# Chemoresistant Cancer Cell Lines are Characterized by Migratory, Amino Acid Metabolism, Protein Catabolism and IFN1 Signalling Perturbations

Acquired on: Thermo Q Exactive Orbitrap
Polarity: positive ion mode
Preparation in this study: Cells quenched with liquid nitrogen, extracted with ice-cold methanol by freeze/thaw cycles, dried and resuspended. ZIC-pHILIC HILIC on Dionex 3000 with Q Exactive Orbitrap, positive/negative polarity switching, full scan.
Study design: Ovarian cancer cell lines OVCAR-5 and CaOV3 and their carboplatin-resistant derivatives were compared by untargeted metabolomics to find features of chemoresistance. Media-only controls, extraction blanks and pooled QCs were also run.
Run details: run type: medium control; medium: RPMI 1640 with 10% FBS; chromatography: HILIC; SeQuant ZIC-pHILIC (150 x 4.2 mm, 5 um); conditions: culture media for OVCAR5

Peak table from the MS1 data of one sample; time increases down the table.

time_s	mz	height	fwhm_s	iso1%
136	145.0082	1.6e6	7	-
136	100.1121	5.3e5	28	-
139	233.9391	8.3e5	5	-
139	150.1124	7.9e5	58	-
139	224.9144	7.4e5	26	-
139	463.6827	6.2e5	20	-
139	209.1648	5.2e5	13	-
140	287.8152	5.0e5	38	-
141	144.9665	2.0e6	15	-
141	418.7769	7.5e5	65	-
142	422.7444	5.8e5	12	-
142	217.1070	5.1e5	9	-
143	132.1019	5.5e5	54	-
143	114.0914	5.0e5	13	-
145	145.0031	3.2e6	5	-
147	235.9220	1.4e6	12	-
147	147.0030	1.1e6	17	-
148	144.9348	1.6e6	56	-
148	146.9320	7.6e5	55	-
148	186.1240	5.2e5	7	-
149	376.7481	5.1e5	7	-
150	507.7090	5.8e5	10	-
151	682.5749	5.1e5	7	-
151	106.0864	5.0e5	9	-
152	146.9605	1.5e6	6	-
152	233.8760	6.9e5	11	-
152	212.0848	4.8e5	37	-
153	146.9351	6.7e5	48	-
154	194.1176	5.2e5	13	-
154	224.1280	4.8e5	35	-
154	597.6387	4.8e5	35	-
155	145.0045	2.9e6	12	-
155	123.0551	7.2e5	33	-
155	209.1648	5.4e5	15	-
157	463.6820	6.9e5	31	-
157	249.1849	5.3e5	24	-
158	147.0007	1.6e6	15	-
158	240.7939	9.2e5	5	-
158	144.9275	8.0e5	46	-
158	192.1386	7.3e5	48	-
158	104.0706	7.2e5	46	-
158	151.0967	6.6e5	38	-
158	422.7451	6.4e5	6	-
162	227.1875	6.3e5	39	-
162	239.1389	6.1e5	60	-
162	335.8090	4.9e5	20	-
162	144.9665	2.0e6	15	-
162	112.0869	1.4e6	46	-
162	146.9642	8.6e5	13	-
162	374.2366	8.2e5	90	-
162	100.1121	4.9e5	23	-
163	250.1188	5.0e5	17	-
164	682.5752	7.2e5	12	-
165	226.9126	5.7e5	26	-
165	331.7244	5.1e5	11	-
166	145.8687	6.2e5	9	-
166	329.8449	5.3e5	21	-
167	256.0590	6.8e5	70	-
167	324.8063	6.1e5	8	-
167	103.9513	5.3e5	11	-
168	233.9392	9.4e5	25	-
168	250.0509	5.5e5	57	-
169	146.9961	1.3e6	21	-
169	232.1906	5.7e5	16	-
171	168.0686	5.9e5	13	-
172	162.9844	5.6e5	12	-
172	144.1035	6.6e5	19	-
172	130.1590	5.4e5	53	-
173	193.0948	4.8e5	12	-
174	146.9996	1.8e6	11	-
174	146.9575	1.7e6	15	-
174	144.9665	1.5e6	17	-
174	680.5717	7.3e5	26	-
174	224.9143	5.5e5	20	-
174	422.7451	5.3e5	11	-
174	171.1489	5.1e5	13	-
175	141.1135	1.4e6	82	-
175	376.7479	6.7e5	12	-
176	145.0252	1.2e6	14	-
176	233.8691	8.5e5	8	-
176	106.0863	5.5e5	13	-
176	150.1124	5.3e5	7	-
176	129.9579	4.7e5	24	-
177	421.0552	6.8e5	23	-
177	461.6839	4.9e5	5	-
178	146.9924	1.8e6	11	-
178	599.4021	7.8e5	45	-
178	331.7244	5.1e5	8	-
179	186.1241	4.8e5	5	-
180	144.9739	2.1e6	5	-
180	497.2794	5.9e5	6	-
181	212.0845	5.5e5	19	-
182	566.3031	1.6e6	16	-
182	520.3556	6.9e5	5	-
183	570.4735	1.9e6	14	-
183	588.4846	1.0e6	10	-
183	583.3301	1.0e6	13	-
184	766.4011	3.0e6	8	39
184	576.2671	9.8e5	5	-
184	1226.8076	7.5e5	5	-
185	475.2959	3.2e6	13	-
185	1006.6614	3.1e6	11	92
185	950.6330	1.7e6	7	54
185	103.8491	1.2e6	12	-
185	89.0612	6.0e5	7	-
186	1210.8145	2.6e6	9	91
186	144.9630	2.5e6	16	-
186	746.4839	2.3e6	13	46
186	548.3862	2.0e6	9	-
186	436.3426	1.6e6	10	-
186	457.2869	1.3e6	19	-
186	608.4893	1.2e6	12	-
186	504.3225	9.7e5	16	-
186	626.4404	9.7e5	7	-
186	414.3577	9.2e5	10	-
187	990.6651	2.4e6	9	84
187	603.4653	2.3e6	12	-
187	369.3511	1.7e6	18	-
187	518.3771	1.7e6	8	-
187	686.4619	1.5e6	6	-
187	486.3464	1.4e6	12	-
187	103.9607	8.2e5	8	-
188	487.3338	3.1e6	9	43
188	1152.7897	2.9e6	11	62
188	1071.7582	2.0e6	8	-
188	624.4173	1.3e6	12	-
188	591.4968	1.0e6	5	-
189	504.3608	2.5e6	9	38
189	474.4152	1.5e6	15	-
189	656.4519	1.1e6	10	-
189	747.5918	1.0e6	9	-
189	534.3707	9.8e5	8	-
189	476.3011	9.5e5	13	-
189	928.2730	7.9e5	6	-
190	401.3255	3.1e6	10	-
190	660.5773	2.7e6	13	55
190	688.6081	2.6e6	10	44
190	432.3684	1.8e6	29	-
190	576.4116	1.4e6	14	-
190	644.4941	1.2e6	13	-
190	170.1184	1.0e6	11	-
190	807.5713	1.0e6	14	-
190	447.3842	9.5e5	8	-
190	464.3580	6.9e5	4	-
190	652.5504	5.5e5	5	-
191	841.3371	3.1e6	9	47
191	1070.7580	2.9e6	9	-
191	839.3380	2.7e6	12	-
191	712.3806	2.3e6	13	-
191	502.4472	1.7e6	16	-
191	628.5505	1.2e6	9	-
191	324.8261	9.5e5	16	-
191	1072.7585	9.2e5	5	-
191	463.3786	8.6e5	5	-
191	608.3897	7.5e5	5	-
192	740.6126	2.8e6	22	-
192	1055.7295	2.6e6	14	54
192	460.2944	1.6e6	10	-
192	420.2592	1.6e6	11	-
192	612.5547	1.4e6	21	-
192	532.3855	1.3e6	15	-
192	930.2686	1.2e6	13	-
192	446.3846	1.1e6	11	-
192	429.3723	1.1e6	9	-
192	416.2672	1.0e6	14	-
192	419.3155	9.4e5	11	-
192	602.4147	8.2e5	6	-
192	324.8659	8.2e5	5	-
192	404.3734	2.5e6	13	-
192	420.3108	1.9e6	19	-
192	145.0016	1.4e6	7	-
192	379.2381	1.4e6	25	-
192	495.4417	1.2e6	7	-
192	523.4734	1.2e6	12	-
192	620.4360	1.1e6	16	-
192	304.2481	1.1e6	5	-
192	367.3764	7.7e5	6	-
192	580.5393	7.4e5	10	-
193	697.6523	3.0e6	9	-
193	559.5128	2.6e6	10	-
193	808.5825	2.6e6	23	-
193	806.5672	1.9e6	23	-
193	840.3409	1.4e6	14	-
193	167.0342	9.0e5	8	-
194	244.1906	3.3e6	15	-
194	226.1802	3.2e6	25	-
194	676.6779	2.7e6	24	-
194	647.4588	2.2e6	14	45
194	784.5820	2.2e6	28	-
194	531.4819	1.7e6	10	-
194	300.2613	1.6e6	19	-
194	512.4157	1.4e6	12	-
194	714.5403	1.0e6	11	-
194	444.3315	8.4e5	5	-
195	433.3519	2.4e6	20	44
195	1084.6293	1.7e6	14	-
195	334.3109	1.5e6	33	-
195	717.6100	9.5e5	5	-
195	85.5037	7.7e5	5	-
195	91.0657	7.3e5	9	-
